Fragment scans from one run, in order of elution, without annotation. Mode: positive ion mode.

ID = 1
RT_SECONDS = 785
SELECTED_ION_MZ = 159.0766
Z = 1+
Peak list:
- 50.0388 (2)
- 50.9618 (2)
- 70.0662 (100)
- 72.0454 (4)
- 81.0929 (3)
- 98.9761 (2)
- 101.9033 (2)
- 113.0718 (95)
- 114.0558 (25)
- 115.0872 (11)
- 116.0716 (4)
- 116.9721 (2)
- 159.0771 (45)
END

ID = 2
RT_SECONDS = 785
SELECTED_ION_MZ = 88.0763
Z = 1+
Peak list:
- 70.0662 (27)
- 72.0454 (4)
- 72.0818 (12)
- 88.0766 (100)
END

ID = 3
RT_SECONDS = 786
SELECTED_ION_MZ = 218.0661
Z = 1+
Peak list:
- 84.0454 (2)
- 100.9142 (2)
- 113.1043 (2)
- 130.0507 (2)
- 154.0501 (4)
- 155.0697 (4)
- 158.0453 (2)
- 172.0614 (3)
- 173.0819 (7)
- 182.0456 (15)
- 196.0310 (2)
- 200.0560 (69)
- 201.0589 (3)
- 218.0667 (100)
END

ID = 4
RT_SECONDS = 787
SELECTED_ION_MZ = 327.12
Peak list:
- 76.0141 (2)
- 98.9850 (57)
- 108.9953 (2)
- 115.8941 (2)
- 174.9927 (31)
- 208.0588 (11)
- 225.0851 (7)
- 251.0009 (13)
- 267.7424 (2)
- 278.1278 (2)
- 303.2978 (2)
- 309.1066 (27)
- 323.9693 (2)
- 327.1171 (100)
END

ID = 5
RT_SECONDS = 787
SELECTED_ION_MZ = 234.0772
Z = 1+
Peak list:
- 70.9811 (4)
- 108.9123 (5)
- 112.0740 (26)
- 144.9936 (100)
- 184.2377 (4)
- 234.0779 (77)
END

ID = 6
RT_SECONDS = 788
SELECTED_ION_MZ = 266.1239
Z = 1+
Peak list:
- 86.0609 (5)
- 98.0608 (5)
- 104.0718 (1)
- 104.9926 (1)
- 116.0710 (2)
- 120.0658 (2)
- 182.0821 (7)
- 194.0822 (3)
- 212.0903 (2)
- 230.1035 (18)
- 248.1138 (100)
- 249.1163 (5)
- 266.1243 (30)
END

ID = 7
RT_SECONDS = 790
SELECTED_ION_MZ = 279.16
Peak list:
- 57.0710 (10)
- 71.0863 (4)
- 139.9111 (3)
- 149.0239 (100)
- 150.0273 (5)
- 158.0877 (3)
- 167.0344 (10)
- 200.0561 (13)
- 218.0669 (61)
END

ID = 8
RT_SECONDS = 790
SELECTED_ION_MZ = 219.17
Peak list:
- 90.1054 (10)
- 132.0664 (12)
- 177.0613 (17)
- 182.0443 (14)
- 200.0560 (100)
- 201.0582 (24)
END

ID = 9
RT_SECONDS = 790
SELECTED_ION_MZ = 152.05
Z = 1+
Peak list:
- 50.9641 (1)
- 58.0662 (13)
- 59.0741 (18)
- 63.0807 (1)
- 110.9753 (2)
- 134.0609 (3)
- 152.0479 (100)
END

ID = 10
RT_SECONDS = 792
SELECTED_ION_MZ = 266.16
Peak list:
- 63.9387 (2)
- 104.0707 (2)
- 151.1889 (2)
- 160.0735 (2)
- 230.1032 (4)
- 248.1135 (59)
- 249.1176 (4)
- 263.8908 (2)
- 266.1605 (100)
END

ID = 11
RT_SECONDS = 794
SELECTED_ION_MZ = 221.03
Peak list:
- 62.9828 (4)
- 87.9779 (20)
- 105.0042 (10)
- 117.9883 (35)
- 142.9833 (4)
- 160.9940 (100)
- 161.9978 (1)
- 178.0206 (3)
END

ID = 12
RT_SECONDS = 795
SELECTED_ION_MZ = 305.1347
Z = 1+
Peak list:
- 83.9455 (1)
- 186.0767 (100)
- 187.0795 (2)
- 211.1084 (13)
- 219.1752 (8)
- 241.1196 (2)
- 259.1305 (3)
- 269.1138 (21)
- 287.1255 (2)
- 305.1353 (76)
END

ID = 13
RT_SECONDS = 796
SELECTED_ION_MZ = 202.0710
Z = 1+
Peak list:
- 74.0608 (2)
- 102.0557 (1)
- 110.0608 (5)
- 126.0557 (5)
- 138.0555 (22)
- 156.0662 (10)
- 184.0612 (100)
- 185.0643 (4)
- 202.0718 (86)
END

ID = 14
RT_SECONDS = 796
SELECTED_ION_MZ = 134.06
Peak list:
- 61.0408 (85)
- 74.0247 (100)
- 74.0607 (1)
- 88.0402 (1)
- 92.1251 (1)
- 98.0611 (2)
- 99.0197 (8)
- 116.0714 (4)
- 117.0301 (27)
- 134.0630 (1)
END

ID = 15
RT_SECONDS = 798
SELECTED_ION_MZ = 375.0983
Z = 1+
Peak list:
- 83.0225 (50)
- 106.1277 (1)
- 139.0118 (20)
- 161.0526 (7)
- 172.0688 (2)
- 179.0631 (2)
- 190.0788 (2)
- 199.0445 (100)
- 200.0482 (1)
- 203.0741 (2)
- 215.0743 (6)
- 227.0746 (2)
- 233.0853 (7)
- 261.9779 (1)
END

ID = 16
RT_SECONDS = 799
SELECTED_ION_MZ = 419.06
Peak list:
- 71.0865 (7)
- 74.9440 (1)
- 85.1020 (2)
- 107.9537 (1)
- 117.9882 (2)
- 149.0243 (3)
- 160.9939 (26)
- 182.9758 (2)
- 221.0263 (100)
- 222.0289 (2)
- 316.0244 (5)
- 359.0319 (25)
- 407.1575 (1)
- 419.0627 (27)
END

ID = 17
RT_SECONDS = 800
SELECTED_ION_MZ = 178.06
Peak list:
- 61.0407 (100)
- 62.0378 (1)
- 62.0442 (2)
- 74.0247 (12)
- 88.0224 (5)
- 91.0513 (1)
- 117.0301 (18)
- 118.0340 (1)
- 134.0565 (7)
- 149.0238 (2)
END

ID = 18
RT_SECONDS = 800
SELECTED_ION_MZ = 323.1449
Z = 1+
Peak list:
- 132.0661 (9)
- 142.0868 (10)
- 146.0818 (8)
- 160.0972 (4)
- 186.0766 (76)
- 190.0540 (13)
- 204.0878 (23)
- 211.1082 (65)
- 241.1194 (8)
- 269.1141 (100)
- 270.1179 (7)
- 287.1230 (4)
- 305.1352 (58)
- 323.1462 (76)
END

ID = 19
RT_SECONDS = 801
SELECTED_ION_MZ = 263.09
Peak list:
- 102.0556 (3)
- 120.9696 (2)
- 126.9894 (1)
- 130.0504 (100)
- 131.0532 (3)
- 132.0663 (2)
- 144.0659 (3)
- 184.0612 (26)
- 202.0717 (90)
- 216.1224 (2)
- 233.2620 (2)
- 235.0933 (3)
- 244.1165 (2)
- 263.0901 (13)
END

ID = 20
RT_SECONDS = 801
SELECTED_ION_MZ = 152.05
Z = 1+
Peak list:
- 58.0662 (14)
- 59.0741 (18)
- 59.9145 (1)
- 89.0609 (1)
- 152.0478 (100)
END

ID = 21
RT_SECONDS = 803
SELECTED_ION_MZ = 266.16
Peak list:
- 87.0449 (2)
- 116.0716 (1)
- 133.8382 (1)
- 182.0814 (2)
- 185.0629 (1)
- 202.0719 (4)
- 230.1026 (5)
- 248.1135 (47)
- 249.1175 (2)
- 266.1605 (100)
END

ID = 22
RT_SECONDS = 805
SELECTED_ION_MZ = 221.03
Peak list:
- 62.9827 (3)
- 87.9779 (17)
- 105.0043 (11)
- 117.9882 (35)
- 142.9835 (4)
- 160.9939 (100)
- 161.9972 (3)
- 178.0209 (1)
- 221.0264 (10)
END

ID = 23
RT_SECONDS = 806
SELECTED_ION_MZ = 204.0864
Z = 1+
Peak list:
- 56.0506 (1)
- 70.0661 (8)
- 102.0557 (4)
- 103.0397 (5)
- 114.0556 (18)
- 130.0503 (1)
- 132.0660 (1)
- 149.0236 (2)
- 158.0817 (38)
- 159.0854 (1)
- 204.0873 (100)
END

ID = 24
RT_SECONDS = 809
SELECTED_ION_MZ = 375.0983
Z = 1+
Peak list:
- 82.0758 (1)
- 83.0225 (51)
- 139.0119 (23)
- 161.0528 (6)
- 172.0683 (2)
- 199.0445 (100)
- 200.0473 (2)
- 203.0739 (3)
- 215.0741 (9)
- 233.0851 (3)
- 308.1887 (1)
END

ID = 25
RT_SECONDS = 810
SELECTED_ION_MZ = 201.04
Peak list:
- 74.0974 (2)
- 75.1009 (2)
- 83.0225 (73)
- 84.0195 (4)
- 84.0259 (15)
- 85.0268 (3)
- 114.0560 (3)
- 138.0556 (8)
- 139.0118 (5)
- 140.0150 (8)
- 141.0164 (3)
- 177.9812 (4)
- 184.0611 (45)
- 201.0376 (100)
END

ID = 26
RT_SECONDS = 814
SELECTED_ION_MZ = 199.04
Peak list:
- 69.0709 (2)
- 74.0974 (11)
- 83.0225 (100)
- 96.0066 (4)
- 100.0765 (3)
- 111.1174 (2)
- 139.0119 (26)
- 175.9862 (2)
END

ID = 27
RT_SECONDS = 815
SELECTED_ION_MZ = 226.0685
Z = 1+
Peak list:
- 60.0456 (43)
- 62.9828 (4)
- 111.0058 (5)
- 114.9620 (5)
- 126.0534 (19)
- 154.0479 (4)
- 198.0752 (5)
- 226.0695 (100)
END

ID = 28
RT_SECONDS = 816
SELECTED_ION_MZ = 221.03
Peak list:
- 62.9828 (5)
- 87.9778 (15)
- 98.9762 (1)
- 105.0044 (10)
- 116.9865 (1)
- 117.0043 (1)
- 117.9882 (40)
- 142.9835 (5)
- 158.0132 (1)
- 160.9940 (100)
- 174.1140 (1)
- 201.0055 (1)
- 221.0264 (13)
END

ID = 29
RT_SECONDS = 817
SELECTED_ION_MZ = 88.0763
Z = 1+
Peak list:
- 70.0662 (29)
- 71.0694 (1)
- 72.0454 (5)
- 72.0818 (13)
- 88.0766 (100)
END

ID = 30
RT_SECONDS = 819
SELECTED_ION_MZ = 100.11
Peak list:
- 53.9001 (2)
- 55.0554 (27)
- 56.9658 (4)
- 59.0615 (100)
- 60.0454 (4)
- 69.0344 (2)
- 83.0865 (59)
- 84.0901 (2)
- 87.0763 (2)
- 100.1130 (21)
END

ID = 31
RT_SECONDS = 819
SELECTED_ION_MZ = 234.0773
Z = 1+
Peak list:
- 62.9827 (5)
- 88.0225 (5)
- 102.0558 (5)
- 112.0740 (32)
- 144.9936 (100)
- 212.8387 (4)
- 234.0777 (91)
END

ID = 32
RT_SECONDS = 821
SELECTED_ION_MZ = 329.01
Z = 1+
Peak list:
- 52.0786 (2)
- 98.9850 (100)
- 174.9923 (34)
- 175.9964 (3)
- 176.9897 (15)
- 189.2436 (3)
- 251.0002 (4)
- 252.9995 (10)
- 257.2505 (3)
END

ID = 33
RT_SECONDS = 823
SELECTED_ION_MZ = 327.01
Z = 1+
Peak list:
- 98.9850 (100)
- 150.8422 (3)
- 174.9928 (46)
- 180.8166 (3)
- 251.0014 (22)
- 309.1042 (3)
END

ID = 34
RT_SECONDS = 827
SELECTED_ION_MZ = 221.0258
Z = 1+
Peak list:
- 62.9827 (7)
- 87.9779 (18)
- 98.9765 (5)
- 105.0042 (14)
- 116.9868 (5)
- 117.9884 (45)
- 134.9972 (4)
- 142.9830 (3)
- 158.0132 (4)
- 160.9939 (100)
- 221.0255 (5)
END

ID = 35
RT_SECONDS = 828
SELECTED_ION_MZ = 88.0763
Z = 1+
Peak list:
- 70.0662 (28)
- 72.0453 (5)
- 72.0818 (15)
- 88.0766 (100)
END

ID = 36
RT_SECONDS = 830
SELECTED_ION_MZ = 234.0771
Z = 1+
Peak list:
- 88.0220 (2)
- 112.0741 (30)
- 140.0814 (2)
- 144.9936 (100)
- 212.8338 (3)
- 214.0484 (2)
- 216.0873 (4)
- 234.0779 (79)
END

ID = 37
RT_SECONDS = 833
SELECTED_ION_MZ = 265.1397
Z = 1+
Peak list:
- 86.0609 (74)
- 98.0607 (3)
- 181.0979 (44)
- 182.0828 (4)
- 194.0823 (5)
- 211.1086 (4)
- 212.0929 (10)
- 229.1190 (98)
- 230.1221 (4)
- 241.9882 (13)
- 247.1296 (67)
- 248.1122 (9)
- 248.1349 (3)
- 265.1403 (100)
END

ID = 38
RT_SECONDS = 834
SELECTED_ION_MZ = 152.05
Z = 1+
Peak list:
- 58.0663 (15)
- 59.0741 (20)
- 99.9339 (1)
- 124.0765 (1)
- 134.0605 (2)
- 138.0227 (1)
- 138.0338 (1)
- 152.0478 (100)
END

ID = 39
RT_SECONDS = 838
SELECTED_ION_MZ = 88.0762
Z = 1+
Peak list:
- 70.0297 (1)
- 70.0662 (28)
- 72.0454 (5)
- 72.0818 (12)
- 88.0766 (100)
END

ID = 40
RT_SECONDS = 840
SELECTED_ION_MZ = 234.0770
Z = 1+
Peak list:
- 90.0559 (2)
- 104.9932 (4)
- 112.0741 (29)
- 134.0198 (11)
- 144.9936 (100)
- 174.0129 (2)
- 188.0937 (2)
- 216.0248 (2)
- 216.0869 (4)
- 234.0780 (82)
END

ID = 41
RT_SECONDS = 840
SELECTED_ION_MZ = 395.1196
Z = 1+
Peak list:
- 105.1068 (2)
- 146.9828 (10)
- 184.0735 (12)
- 206.0561 (100)
END

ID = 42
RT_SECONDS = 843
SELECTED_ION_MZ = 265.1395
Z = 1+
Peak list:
- 86.0611 (67)
- 97.0289 (5)
- 130.0076 (4)
- 135.8893 (4)
- 162.2131 (4)
- 181.0967 (39)
- 182.0826 (5)
- 194.0832 (5)
- 212.0929 (6)
- 229.1195 (96)
- 241.9886 (18)
- 247.1299 (70)
- 248.1132 (19)
- 265.1403 (100)
END

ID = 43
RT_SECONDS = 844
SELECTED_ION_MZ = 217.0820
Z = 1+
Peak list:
- 56.0507 (4)
- 58.0663 (6)
- 102.0558 (47)
- 111.0449 (3)
- 143.0820 (22)
- 145.0978 (4)
- 155.0707 (6)
- 158.1183 (6)
- 171.0768 (10)
- 173.0815 (7)
- 189.0877 (100)
- 190.0902 (4)
- 198.9746 (7)
- 217.0827 (24)
END

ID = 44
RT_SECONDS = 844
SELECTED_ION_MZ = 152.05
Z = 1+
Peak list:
- 58.0663 (12)
- 59.0741 (18)
- 134.0605 (2)
- 147.0840 (1)
- 152.0479 (100)
END

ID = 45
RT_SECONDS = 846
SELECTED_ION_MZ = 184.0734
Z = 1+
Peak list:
- 58.0665 (1)
- 60.0819 (7)
- 71.0739 (1)
- 86.0974 (26)
- 98.9850 (1)
- 125.0004 (13)
- 184.0741 (100)
END

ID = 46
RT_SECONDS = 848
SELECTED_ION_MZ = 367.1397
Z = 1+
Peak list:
- 71.0698 (1)
- 73.9396 (1)
- 99.9056 (2)
- 104.1077 (59)
- 132.1343 (2)
- 151.1008 (1)
- 184.0739 (100)
- 367.1409 (37)
END

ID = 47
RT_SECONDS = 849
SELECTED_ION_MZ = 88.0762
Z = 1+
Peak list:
- 68.0503 (1)
- 70.0662 (28)
- 71.0694 (1)
- 72.0454 (4)
- 72.0818 (11)
- 72.9991 (1)
- 88.0766 (100)
END

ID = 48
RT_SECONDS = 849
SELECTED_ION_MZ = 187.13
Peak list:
- 83.0865 (14)
- 86.0973 (3)
- 88.0225 (87)
- 104.9930 (8)
- 105.0487 (2)
- 124.8878 (1)
- 142.0697 (3)
- 146.9821 (2)
- 187.1271 (100)
END

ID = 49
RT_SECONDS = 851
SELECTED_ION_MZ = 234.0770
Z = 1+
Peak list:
- 88.0223 (3)
- 102.0561 (2)
- 104.9931 (3)
- 106.9079 (2)
- 112.0740 (39)
- 144.9936 (100)
- 188.0927 (2)
- 216.0877 (3)
- 234.0775 (98)
END

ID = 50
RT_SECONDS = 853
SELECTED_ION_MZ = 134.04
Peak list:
- 74.0247 (100)
- 88.0403 (71)
- 116.0349 (12)
END

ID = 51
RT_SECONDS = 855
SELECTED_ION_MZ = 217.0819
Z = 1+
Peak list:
- 58.0663 (7)
- 102.0558 (47)
- 124.9383 (2)
- 143.0821 (24)
- 145.0977 (5)
- 155.0703 (6)
- 171.0771 (10)
- 172.0611 (2)
- 173.0815 (7)
- 189.0877 (100)
- 190.0907 (4)
- 198.9751 (12)
- 199.0722 (4)
- 217.0827 (24)
END

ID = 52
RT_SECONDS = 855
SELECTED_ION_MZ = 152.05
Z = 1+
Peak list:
- 50.0761 (1)
- 58.0663 (13)
- 59.0741 (17)
- 100.0770 (1)
- 134.0606 (2)
- 152.0479 (100)
END

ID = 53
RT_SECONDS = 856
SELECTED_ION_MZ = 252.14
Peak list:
- 98.9851 (100)
- 104.1080 (60)
- 104.1139 (8)
- 113.1317 (6)
- 132.1021 (6)
- 234.0991 (7)
END

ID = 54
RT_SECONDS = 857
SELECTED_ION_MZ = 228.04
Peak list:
- 86.0973 (3)
- 98.9426 (2)
- 114.9620 (3)
- 122.1513 (2)
- 168.9644 (100)
- 210.8364 (2)
- 228.0376 (15)
END

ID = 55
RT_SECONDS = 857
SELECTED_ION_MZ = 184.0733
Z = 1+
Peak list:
- 60.0819 (7)
- 71.0739 (1)
- 86.0974 (26)
- 87.1007 (1)
- 98.9850 (1)
- 125.0005 (13)
- 184.0741 (100)
END

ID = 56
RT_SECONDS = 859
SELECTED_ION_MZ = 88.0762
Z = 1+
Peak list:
- 70.0662 (29)
- 72.0455 (5)
- 72.0819 (11)
- 88.0766 (100)
END

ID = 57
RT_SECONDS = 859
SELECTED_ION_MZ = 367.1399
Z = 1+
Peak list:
- 104.1079 (60)
- 138.8957 (1)
- 184.0741 (100)
- 185.0774 (3)
- 236.8837 (2)
- 278.0086 (3)
- 321.9992 (2)
- 367.1419 (31)
END

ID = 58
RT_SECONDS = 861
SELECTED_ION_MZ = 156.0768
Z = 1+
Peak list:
- 71.0501 (1)
- 83.0616 (3)
- 95.0613 (11)
- 103.9564 (1)
- 110.0721 (100)
- 111.0560 (8)
- 156.0772 (36)
END

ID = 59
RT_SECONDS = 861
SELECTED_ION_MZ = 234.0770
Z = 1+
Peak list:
- 88.0229 (2)
- 90.0558 (4)
- 102.0561 (2)
- 112.0741 (30)
- 144.9936 (100)
- 174.0764 (3)
- 188.0921 (3)
- 216.0875 (3)
- 234.0779 (87)
END

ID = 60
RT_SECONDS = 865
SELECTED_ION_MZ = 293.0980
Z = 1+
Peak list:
- 88.0403 (1)
- 132.0661 (22)
- 160.0611 (100)
- 161.0645 (3)
- 247.0937 (4)
- 293.0991 (26)
END

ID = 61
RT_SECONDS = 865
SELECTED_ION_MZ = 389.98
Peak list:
- 57.0709 (2)
- 69.1011 (2)
- 71.0162 (1)
- 71.0866 (15)
- 149.0240 (52)
- 167.0349 (17)
- 206.0565 (2)
- 211.9135 (2)
- 292.0926 (2)
- 343.9802 (2)
- 345.9936 (2)
- 389.9856 (100)
END

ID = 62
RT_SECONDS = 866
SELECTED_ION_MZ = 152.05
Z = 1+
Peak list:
- 58.0663 (15)
- 59.0740 (22)
- 76.0196 (1)
- 152.0479 (100)
END

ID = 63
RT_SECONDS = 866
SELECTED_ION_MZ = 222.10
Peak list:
- 74.0680 (2)
- 75.8784 (2)
- 94.0812 (2)
- 103.0402 (3)
- 116.9866 (2)
- 120.0661 (2)
- 140.0032 (2)
- 158.0818 (8)
- 162.9558 (4)
- 167.8461 (2)
- 168.1234 (2)
- 176.0924 (41)
- 186.0772 (11)
- 222.0980 (100)
END

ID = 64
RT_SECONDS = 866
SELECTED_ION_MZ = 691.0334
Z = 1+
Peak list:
- 70.0493 (5)
- 120.8835 (5)
- 278.7610 (5)
- 302.0313 (30)
- 346.0221 (100)
- 528.6768 (5)
- 691.0375 (84)
END

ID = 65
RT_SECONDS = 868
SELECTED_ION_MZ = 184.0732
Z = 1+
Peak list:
- 60.0819 (7)
- 86.0974 (26)
- 87.1004 (1)
- 125.0004 (14)
- 184.0741 (100)
END

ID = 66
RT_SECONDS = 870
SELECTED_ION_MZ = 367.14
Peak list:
- 104.1078 (69)
- 121.0744 (4)
- 123.1439 (2)
- 184.0740 (100)
- 185.0775 (2)
- 238.0125 (2)
- 249.9767 (3)
- 263.9930 (2)
- 278.0078 (26)
- 307.9841 (3)
- 321.9977 (26)
- 324.0143 (8)
- 340.0091 (2)
- 367.1406 (48)
END

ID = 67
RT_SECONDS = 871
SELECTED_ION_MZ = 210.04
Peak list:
- 55.0138 (5)
- 59.9759 (6)
- 63.9994 (6)
- 93.0155 (7)
- 118.0505 (40)
- 131.0443 (7)
- 166.0484 (50)
- 210.0382 (100)
END

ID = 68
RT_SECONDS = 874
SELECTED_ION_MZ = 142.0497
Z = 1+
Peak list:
- 60.0454 (16)
- 68.0505 (14)
- 74.9291 (3)
- 83.0865 (3)
- 84.0452 (13)
- 96.0453 (3)
- 114.0557 (85)
- 119.0197 (14)
- 125.0719 (3)
- 142.0506 (100)
END

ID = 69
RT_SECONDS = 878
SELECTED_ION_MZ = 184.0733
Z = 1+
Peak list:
- 60.0819 (6)
- 71.0740 (1)
- 86.0974 (27)
- 98.9852 (1)
- 104.1077 (1)
- 125.0005 (13)
- 184.0741 (100)
END

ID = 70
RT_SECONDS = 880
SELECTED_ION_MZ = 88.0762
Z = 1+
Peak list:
- 70.0662 (28)
- 72.0454 (5)
- 72.0818 (12)
- 88.0766 (100)
END

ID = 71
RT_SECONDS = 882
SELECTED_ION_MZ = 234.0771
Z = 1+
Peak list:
- 57.0708 (2)
- 74.9611 (2)
- 90.0560 (2)
- 111.1470 (2)
- 112.0741 (27)
- 144.9936 (100)
- 234.0779 (72)
END

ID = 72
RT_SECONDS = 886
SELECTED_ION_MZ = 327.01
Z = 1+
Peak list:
- 69.9893 (2)
- 98.9849 (100)
- 132.8511 (3)
- 133.1521 (3)
- 174.9926 (54)
- 195.8464 (3)
- 237.1264 (3)
- 251.0010 (14)
END

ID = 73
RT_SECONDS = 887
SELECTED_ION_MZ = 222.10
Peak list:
- 98.9764 (3)
- 103.0399 (4)
- 116.9868 (9)
- 120.0659 (2)
- 134.9973 (8)
- 140.0025 (3)
- 158.0131 (13)
- 158.0817 (9)
- 162.9567 (7)
- 164.9555 (2)
- 176.0925 (49)
- 186.0766 (13)
- 198.9890 (2)
- 222.0981 (100)
END

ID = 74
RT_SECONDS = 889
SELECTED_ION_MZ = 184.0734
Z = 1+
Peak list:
- 60.0819 (6)
- 71.0739 (1)
- 86.0974 (29)
- 87.1006 (1)
- 98.9849 (1)
- 125.0005 (13)
- 184.0741 (100)
END

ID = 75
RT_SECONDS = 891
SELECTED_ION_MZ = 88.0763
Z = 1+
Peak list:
- 70.0662 (28)
- 72.0454 (5)
- 72.0818 (10)
- 88.0766 (100)
END

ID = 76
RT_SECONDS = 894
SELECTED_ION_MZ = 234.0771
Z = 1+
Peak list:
- 88.0222 (3)
- 90.0553 (2)
- 98.1125 (2)
- 112.0740 (29)
- 144.9936 (100)
- 145.9964 (2)
- 182.2168 (2)
- 211.8174 (2)
- 234.0779 (94)
END

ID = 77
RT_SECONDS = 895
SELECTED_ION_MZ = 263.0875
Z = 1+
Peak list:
- 84.0455 (41)
- 86.0973 (23)
- 104.9931 (38)
- 130.0505 (100)
- 134.0454 (52)
- 136.0395 (13)
- 164.0348 (12)
- 182.0456 (32)
- 200.0555 (20)
- 202.9780 (7)
- 210.0406 (38)
- 228.0513 (58)
- 245.0782 (11)
- 263.0896 (12)
END

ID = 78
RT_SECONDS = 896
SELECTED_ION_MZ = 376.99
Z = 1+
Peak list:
- 81.0421 (1)
- 90.9435 (1)
- 131.9439 (1)
- 141.0753 (1)
- 143.9426 (1)
- 270.7769 (1)
- 286.9988 (52)
- 288.0016 (3)
- 303.0133 (1)
- 316.9744 (6)
- 330.9892 (52)
- 331.9930 (2)
- 348.9976 (2)
- 376.9948 (100)
END

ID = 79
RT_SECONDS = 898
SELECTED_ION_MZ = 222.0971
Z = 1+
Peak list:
- 74.0611 (3)
- 102.0557 (1)
- 103.0399 (6)
- 120.0663 (4)
- 128.0712 (1)
- 130.0867 (1)
- 132.0660 (3)
- 140.0711 (2)
- 146.0817 (2)
- 158.0817 (11)
- 176.0925 (55)
- 177.0960 (3)
- 186.0767 (10)
- 222.0981 (100)
END

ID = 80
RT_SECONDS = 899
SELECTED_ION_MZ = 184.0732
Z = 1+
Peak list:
- 60.0819 (6)
- 71.0741 (1)
- 86.0974 (25)
- 87.1006 (1)
- 98.9848 (1)
- 125.0005 (13)
- 184.0741 (100)
END

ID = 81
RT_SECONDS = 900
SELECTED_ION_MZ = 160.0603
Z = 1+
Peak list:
- 56.0506 (4)
- 60.0456 (9)
- 74.0611 (14)
- 86.0611 (26)
- 88.0403 (25)
- 102.0560 (8)
- 104.0712 (4)
- 114.0557 (31)
- 132.0662 (100)
- 133.0699 (2)
- 160.0612 (31)
END

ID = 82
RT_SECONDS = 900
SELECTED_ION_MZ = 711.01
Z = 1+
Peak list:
- 132.1668 (2)
- 247.0932 (4)
- 294.9912 (4)
- 296.9864 (4)
- 309.0086 (2)
- 311.0029 (3)
- 315.3564 (2)
- 355.0128 (100)
- 356.0166 (10)
- 357.0101 (74)
- 358.0114 (10)
- 436.6893 (2)
- 572.6637 (2)
- 711.0157 (21)
END

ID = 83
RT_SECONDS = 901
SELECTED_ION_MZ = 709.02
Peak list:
- 247.0938 (1)
- 294.9924 (3)
- 309.0081 (3)
- 355.0123 (83)
- 356.0168 (4)
- 709.0173 (100)
END

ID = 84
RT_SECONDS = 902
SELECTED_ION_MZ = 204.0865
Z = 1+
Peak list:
- 56.0506 (1)
- 57.0710 (1)
- 70.0661 (8)
- 72.0455 (3)
- 102.0556 (4)
- 103.0399 (6)
- 114.0556 (21)
- 130.0501 (2)
- 132.0664 (1)
- 138.0554 (1)
- 149.0237 (9)
- 158.0818 (38)
- 160.0612 (1)
- 204.0874 (100)
END

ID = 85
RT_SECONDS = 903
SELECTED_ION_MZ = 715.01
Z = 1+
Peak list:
- 81.9752 (3)
- 91.9385 (3)
- 145.8997 (3)
- 247.0922 (4)
- 313.0038 (4)
- 355.0105 (7)
- 356.0133 (8)
- 357.0096 (100)
- 358.0107 (27)
- 359.0089 (98)
- 360.0092 (8)
- 361.0114 (7)
- 629.6705 (4)
- 715.0170 (28)
END

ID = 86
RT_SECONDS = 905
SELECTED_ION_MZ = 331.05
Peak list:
- 98.9851 (34)
- 157.8741 (4)
- 161.0013 (3)
- 176.9898 (14)
- 182.9593 (4)
- 252.9983 (5)
- 305.2101 (5)
- 327.2447 (4)
- 331.0548 (100)
END

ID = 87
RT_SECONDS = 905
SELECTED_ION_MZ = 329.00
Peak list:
- 98.9851 (100)
- 152.0475 (3)
- 174.9929 (36)
- 176.9896 (13)
- 218.7606 (3)
- 250.9991 (4)
- 252.9978 (12)
END

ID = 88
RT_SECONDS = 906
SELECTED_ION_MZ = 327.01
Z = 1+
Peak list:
- 54.8985 (2)
- 65.9736 (2)
- 81.9352 (2)
- 98.9850 (100)
- 144.9113 (3)
- 153.9355 (2)
- 174.9930 (33)
- 251.0011 (15)
END

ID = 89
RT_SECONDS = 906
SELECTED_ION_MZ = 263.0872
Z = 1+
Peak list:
- 56.0506 (2)
- 60.0819 (5)
- 84.0453 (3)
- 86.0974 (10)
- 130.0504 (100)
- 131.0541 (2)
- 134.0454 (4)
- 182.0464 (3)
- 202.9777 (12)
- 217.0830 (5)
- 228.0510 (5)
- 235.0927 (6)
- 244.0414 (2)
- 263.0884 (13)
END

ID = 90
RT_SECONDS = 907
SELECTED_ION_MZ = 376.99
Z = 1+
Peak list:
- 84.9122 (2)
- 286.9991 (54)
- 288.0025 (2)
- 316.9737 (4)
- 330.9892 (60)
- 331.9910 (2)
- 349.0008 (1)
- 376.9948 (100)
END

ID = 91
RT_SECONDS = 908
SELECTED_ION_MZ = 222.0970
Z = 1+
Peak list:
- 74.0611 (4)
- 86.0974 (1)
- 103.0398 (6)
- 120.0662 (5)
- 128.0712 (1)
- 132.0661 (3)
- 140.0711 (2)
- 146.0817 (2)
- 158.0819 (10)
- 162.9566 (3)
- 176.0924 (58)
- 177.0961 (2)
- 186.0767 (11)
- 222.0980 (100)
END

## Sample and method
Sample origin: Caulobacter_sp
MS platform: Q Exactive
Preparation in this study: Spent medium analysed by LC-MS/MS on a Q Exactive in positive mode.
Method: Q Exactive, positive mode, LC-MS/MS
Material: spent medium
Strain: URHA0033
Treatment: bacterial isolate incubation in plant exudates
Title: Avena isolates exudates uptake
Repository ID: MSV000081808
